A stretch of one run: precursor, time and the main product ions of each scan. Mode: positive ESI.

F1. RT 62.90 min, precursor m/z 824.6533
807.0494,25 794.6659,29 781.6921,115 765.6453,999 764.6897,124 726.6687,42 683.7418,42 662.8318,66 644.7311,265 641.5978,65 617.8293,44 541.2032,22 537.7228,21 184.0943,721

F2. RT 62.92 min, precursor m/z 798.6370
783.2842,27 781.9635,48 780.5687,21 739.5916,999 738.5446,142 644.9377,41 636.8549,82 635.7047,28 468.4256,34 264.3028,22 184.1271,135

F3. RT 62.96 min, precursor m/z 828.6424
687.6281,117 186.0773,49 185.0768,154 184.0731,999 124.9998,27

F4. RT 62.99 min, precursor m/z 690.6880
690.6921,999 673.5521,30 672.7078,59 669.4736,6 661.7137,8 654.7596,12 634.8199,9 630.5338,22 616.6771,38 613.3880,7 598.4258,6 569.4293,12 566.6408,10 565.4507,8 551.6197,10 505.4225,8 475.4752,7 455.5256,8 452.4376,10 450.5324,8 440.3638,7 439.3635,12 417.3725,7 412.4352,11 408.4044,11 407.4268,17 406.4477,24 397.3857,10 378.3690,29 375.3117,10 349.4254,12 333.4119,17 311.3064,14 265.2788,32 184.0639,130 149.0989,9

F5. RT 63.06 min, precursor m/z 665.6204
609.4065,29 606.0889,25 553.3331,159 552.3284,55 522.9986,24 497.2716,279 496.2685,177 495.2685,35 441.2152,37 440.2057,57 432.1934,31 415.1740,27 364.1490,27 312.3004,42 311.2944,999 234.0211,23 221.1536,25 184.0732,49 173.1657,26 163.9871,21 131.1600,22

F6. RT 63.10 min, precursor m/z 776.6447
733.8572,22 591.6603,26 186.0602,110 184.9904,266 183.9860,999

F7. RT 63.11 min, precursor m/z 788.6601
770.9377,24 729.6936,24 664.6787,64 603.6888,27 522.3483,22 506.7076,64 504.1351,23 183.9662,999

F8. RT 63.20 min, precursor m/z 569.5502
567.3760,704 550.3376,229 534.0668,504 524.3986,186 511.6637,550 502.2989,211 460.1420,154 457.4985,274 430.2928,397 380.4544,999 375.3854,605 329.3677,240 303.8562,195 285.9434,630 238.1802,345 234.2817,277 230.0283,363

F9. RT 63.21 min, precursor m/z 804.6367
786.6082,58 761.5931,41 745.6091,23 709.5209,21 708.4225,55 706.5825,20 680.7344,44 664.6833,20 663.6343,999 662.6801,107 661.7838,65 619.7171,55 185.0624,32 183.9748,212

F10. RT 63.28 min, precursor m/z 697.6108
680.4621,50 679.8413,113 678.9244,163 661.7995,47 660.9824,36 653.5599,28 640.2604,23 615.4999,26 599.5792,101 573.6732,24 513.4033,22 441.2567,43 328.9539,25 312.3011,373 311.2543,999

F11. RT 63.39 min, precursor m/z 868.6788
850.8505,32 839.7393,22 825.5525,159 809.6207,150 781.7227,55 770.7892,84 683.7537,52 661.7201,87 606.4910,31 544.2894,20 528.5107,23 490.4705,28 464.4689,98 306.0940,22 207.9658,63 184.0065,999

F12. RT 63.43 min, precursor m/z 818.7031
186.0775,139 185.0767,256 184.0731,999 124.9997,29

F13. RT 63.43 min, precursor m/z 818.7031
802.1119,189 801.0347,469 782.7590,78 775.6521,69 761.5623,42 759.7041,624 720.7982,30 716.3987,57 677.7317,224 635.6696,114 634.3943,110 633.6844,383 610.9836,30 580.5955,72 575.5400,121 567.3301,104 565.5430,36 554.3918,48 551.5423,61 544.3903,86 537.8086,51 536.2642,43 534.5516,173 532.6480,57 526.6127,36 351.2023,49 187.0463,56 186.1245,156 185.1852,37 184.1475,999

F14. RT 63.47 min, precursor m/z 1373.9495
1357.0238,405 1355.8179,999 1342.1617,300 1338.0583,207 1331.1302,458 1329.4861,165 1328.5123,613 1324.4446,361 1312.2240,226 1280.8184,320 1259.7598,171 1223.5994,360 1213.8096,144 1184.7772,237 1174.5989,262 1168.0414,241 1140.0918,242 1102.8911,254 1090.1959,142 1069.7875,210 995.9817,236 973.0117,148 967.9613,217 950.1747,265 868.9159,186 828.7318,215 825.4924,244 807.5385,158 771.8739,211 760.7799,204 715.1761,189 625.3491,218 576.8397,169 524.5613,378 473.1841,177 390.1662,138

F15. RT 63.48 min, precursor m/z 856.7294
847.9713,44 839.8246,104 838.7524,272 824.9785,39 814.6765,56 813.7427,522 797.5845,202 796.7963,73 788.5684,22 782.7059,21 769.4951,23 758.7864,23 733.7620,94 716.7007,52 715.7048,999 714.7954,90 713.7211,144 676.7777,25 673.5935,39 671.7247,41 659.8303,39 655.5919,24 606.3375,22 588.5546,41 574.7474,44 559.6198,21 535.9259,25 496.3885,116 492.2915,27 409.4521,20 185.0619,34 183.9937,980

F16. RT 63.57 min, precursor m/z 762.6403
746.0436,23 744.7809,87 743.7328,41 732.4102,76 723.2205,35 719.6338,20 702.2911,50 692.5547,21 639.7183,189 638.9744,72 617.7605,365 581.3179,51 579.6436,62 577.6417,36 525.5894,41 523.8565,38 511.2350,55 505.6078,25 493.2988,26 395.2986,23 379.3755,62 353.0681,30 341.3112,35 281.3141,54 185.1361,72 184.0364,999

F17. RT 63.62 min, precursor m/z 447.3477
438.9531,128 431.4303,63 430.3072,48 429.3902,70 416.1189,29 411.4848,38 377.3354,35 368.1020,21 307.3609,92 293.2163,80 289.2297,999 268.1476,30 261.3270,53 233.0406,26 183.0582,42 141.1415,523 85.1098,96

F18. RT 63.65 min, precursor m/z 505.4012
505.4058,999 491.1643,88 488.1323,149 487.5098,137 447.6724,108 351.3430,153

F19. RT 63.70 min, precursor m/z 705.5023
705.5010,671 579.3597,999 453.2188,741 327.0780,307 185.0768,29 184.0732,252

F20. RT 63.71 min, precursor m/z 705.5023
579.3942,999 453.2345,101

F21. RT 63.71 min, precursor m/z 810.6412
810.6342,35 751.5632,385 627.5927,81 627.5090,81 605.5956,174 605.5158,39 603.5353,20 421.3670,29 419.3527,75 399.1524,22 392.2921,22 391.3209,90 363.2890,125 339.2861,27 337.2736,157 264.2683,111 207.9980,135 185.0766,25 184.0731,999 146.9818,528 135.1168,21 121.1012,32 109.1009,37 95.0854,51

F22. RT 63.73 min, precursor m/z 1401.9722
1385.7793,324 1383.8851,999 1370.0182,737 1359.6516,335 1358.7449,443 1350.4669,314 1341.8439,284 1340.1764,199 1290.5995,268 1272.2290,448 1258.9611,473 1257.0945,311 1255.9554,790 1241.9237,325 1238.9880,227 1120.8309,461 1101.3330,178 1068.7482,289 1007.5721,301 939.6340,223 908.5389,237 871.7388,209 870.1721,216 867.9235,196 798.7715,231 798.1300,217 770.6340,248 737.8076,201 731.6627,180 711.4748,277 703.4657,375 639.3913,293 609.2662,202 575.7819,251 543.4308,240 501.4926,174

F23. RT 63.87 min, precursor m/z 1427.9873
1411.5446,798 1410.3043,856 1409.2705,634 1392.9557,243 1392.2659,201 1391.1448,351 1383.9102,593 1382.4606,288 1377.9097,276 1359.1949,250 1259.5677,304 1196.8389,345 1127.6775,224 1073.9912,261 983.0552,246 914.5475,186 877.6437,293 855.6934,196 852.5610,404 851.6146,999 839.6418,238 837.7799,177 774.8771,233 749.8835,253 731.8420,173 692.5249,311 669.7669,236 643.1802,229 610.8586,289 602.7325,310 601.4610,161 575.6573,285 573.4427,174 531.2656,382 430.1981,284 368.1882,202

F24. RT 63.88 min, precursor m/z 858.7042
849.5188,107 842.3087,22 840.7693,231 838.1021,21 829.4960,191 817.1021,121 815.8414,333 800.7334,113 799.7157,24 798.4260,62 772.3296,45 734.8129,30 717.7573,215 714.4639,40 698.8464,29 673.9055,77 639.2879,61 633.6919,46 624.6379,44 618.8566,36 602.5341,110 598.7069,55 589.7034,30 576.3875,48 574.2217,31 564.0659,43 556.1016,28 542.8909,68 534.9309,94 531.4998,36 523.3815,30 365.0305,31 183.9988,999

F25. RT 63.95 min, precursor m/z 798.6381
780.5929,134 767.7731,102 742.8053,27 739.6427,999 738.6952,356 711.5642,22 700.8075,36 615.4133,83 611.3763,56 593.6379,26 592.7418,50 591.7020,37 460.2909,27 184.0367,412

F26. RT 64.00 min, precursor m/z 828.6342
810.5968,30 769.6957,46 687.7528,922 645.7533,28 520.0569,31 186.0174,32 185.1380,82 184.0468,999

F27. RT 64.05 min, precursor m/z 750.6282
741.4067,63 733.0405,140 721.9625,114 707.5796,291 706.8835,151 689.7490,226 680.8729,114 676.5457,201 653.6930,171 627.6427,338 626.7189,398 605.6121,999 521.6259,207 509.7476,157 469.3586,207 467.3528,112 439.4391,154 438.3791,118 429.4202,417 411.3520,201 345.2857,129 327.2769,328 299.1666,86 184.1964,377

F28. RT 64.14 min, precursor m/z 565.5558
548.4154,47 547.6141,54 523.6481,31 309.2291,999 297.2725,345 291.2975,355 281.3163,53 257.2470,74 253.2430,484 239.3016,167 221.2628,39 197.2040,170 183.2379,212 169.1388,216 155.2027,198 151.1250,27 141.1248,167 137.1109,38 127.0839,109 125.1603,34 113.0632,62

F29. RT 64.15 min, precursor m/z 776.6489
759.1754,171 660.7913,67 652.7704,155 631.8608,28 596.2506,51 538.3057,141 522.6476,105 517.4591,112 185.9278,72 185.1195,106 184.0510,999

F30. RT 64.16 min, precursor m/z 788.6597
771.2792,30 752.4585,31 729.8467,55 706.8472,45 690.6628,63 665.6051,20 664.6562,26 605.5911,51 597.4557,21 548.2952,40 533.3876,27 505.4491,40 503.4031,125 490.2358,26 464.5611,23 463.3106,114 462.3867,144 461.3655,120 372.3930,21 184.0051,999

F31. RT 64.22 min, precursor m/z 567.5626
551.5198,79 549.7794,90 537.6191,33 535.5168,25 525.5931,54 511.4250,25 311.3517,549 310.3217,999 309.2465,448 299.3055,227 298.3327,226 292.3187,489 259.2186,36 257.2483,66 252.7541,45 240.2513,78 239.2408,171 222.1913,40 213.2216,47 211.1785,68 201.1133,31 199.2153,83 198.2251,179 197.2451,189 184.2044,97 183.1299,270 169.1809,323 167.1272,34 166.1423,115 156.1539,212 155.1432,175 143.0799,62 139.1008,44 137.0876,128 127.1306,217 114.0818,49

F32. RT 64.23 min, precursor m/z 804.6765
787.5560,26 786.7957,28 761.6899,37 709.4392,32 663.6107,82 593.5410,42 592.5234,21 549.2158,26 294.2925,29 186.0515,148 185.0486,260 183.9562,999

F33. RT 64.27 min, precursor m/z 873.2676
866.7371,44 863.6399,96 855.9117,149 854.9670,255 845.8416,31 843.6229,34 837.9023,38 816.2123,33 814.6897,477 813.6036,999 791.6802,156 790.6005,170 775.7297,53 749.9010,51 745.4774,34 740.2683,58 697.6046,43 688.7753,265 687.6902,126 666.7878,39 599.5187,584 593.3420,36 591.5004,38 579.7114,45 573.6666,60 533.7651,34 518.3597,44 505.2562,47 504.5197,106 493.5901,54 492.4108,143 490.4437,51 465.4430,41 310.0984,31 274.9958,47 184.0618,220

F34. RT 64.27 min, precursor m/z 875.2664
857.0192,34 832.6484,101 831.6997,219 816.6382,373 815.6116,999 777.7866,28 734.7349,119 733.7594,190 692.6625,56 691.7046,27 669.6970,23 601.6716,40 492.5426,21 184.0895,48

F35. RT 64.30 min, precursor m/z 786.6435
782.7838,172 768.8207,335 727.7684,218 726.8093,58 688.8583,106 659.0078,60 628.4927,159 534.4991,43 518.4043,128 502.1484,44 490.3520,56 479.4732,52 461.4520,41 459.4289,142 420.2205,86 410.3657,45 184.0246,999

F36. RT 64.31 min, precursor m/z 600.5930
583.5822,599 582.6238,598 564.4810,307 545.6959,104 527.7029,266 526.8753,267 513.4021,164 461.4409,176 446.5234,187 413.2852,577 388.2596,308 363.4195,196 339.3978,421 338.1620,149 324.1682,124 321.3549,381 301.2417,261 265.3341,999 264.1920,873 263.2379,996 250.2529,684 249.1297,116 235.1996,318 206.1468,145 189.1319,309 177.1134,172 175.1326,69 135.0844,92

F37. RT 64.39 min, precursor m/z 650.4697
650.4775,999 594.4743,67 593.4870,36 592.4247,5 444.3495,92 443.3315,141 442.3513,87 441.3238,23 388.2403,6 387.2433,16 386.3312,10 349.2304,8 348.2835,6

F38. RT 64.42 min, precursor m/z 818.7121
800.8361,193 759.5422,142 709.5309,61 677.5605,203 633.7197,160 185.9622,81 184.9556,217 183.9774,999

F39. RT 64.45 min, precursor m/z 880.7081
863.7461,35 862.8119,121 861.9631,28 850.8745,33 837.5461,170 824.6611,37 821.7601,552 820.7909,50 803.6498,29 798.5450,89 783.1749,31 768.9563,26 739.7378,144 738.9724,27 737.9377,28 734.5283,33 710.5040,47 709.5349,109 699.3658,24 697.5454,140 696.8103,50 675.7092,32 607.5845,80 601.5323,27 598.6622,129 597.5447,71 594.5044,32 593.5748,36 592.7040,31 573.6165,28 551.5685,27 541.6177,25 290.3149,27 186.0547,143 185.0635,206 184.0176,999

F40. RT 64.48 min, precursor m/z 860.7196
851.2427,443 843.5146,71 842.7296,211 826.1689,112 817.7294,999 816.6458,165 804.3073,107 803.5154,62 802.4971,291 801.7456,589 800.8317,74 800.0563,74 778.5861,188 773.4901,80 748.2269,91 733.7155,85 719.8242,311 709.4139,314 705.6437,88 677.9636,165 675.7028,70 646.6022,109 632.1508,137 606.4117,62 578.6810,111 506.3348,140 504.5568,84 492.2884,108 476.4511,777 474.4919,141 440.3728,64 415.3665,83 385.3188,524 213.9679,76 207.9409,80 184.0340,373

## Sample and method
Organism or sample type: Homo sapiens
MS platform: LTQ Orbitrap Velos
Material: cultured lung cells, lipid extract
Strain: Calu-3
Method: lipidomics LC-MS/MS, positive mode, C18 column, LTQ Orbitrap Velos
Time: 12 h
Treatment: mock infection
Extract: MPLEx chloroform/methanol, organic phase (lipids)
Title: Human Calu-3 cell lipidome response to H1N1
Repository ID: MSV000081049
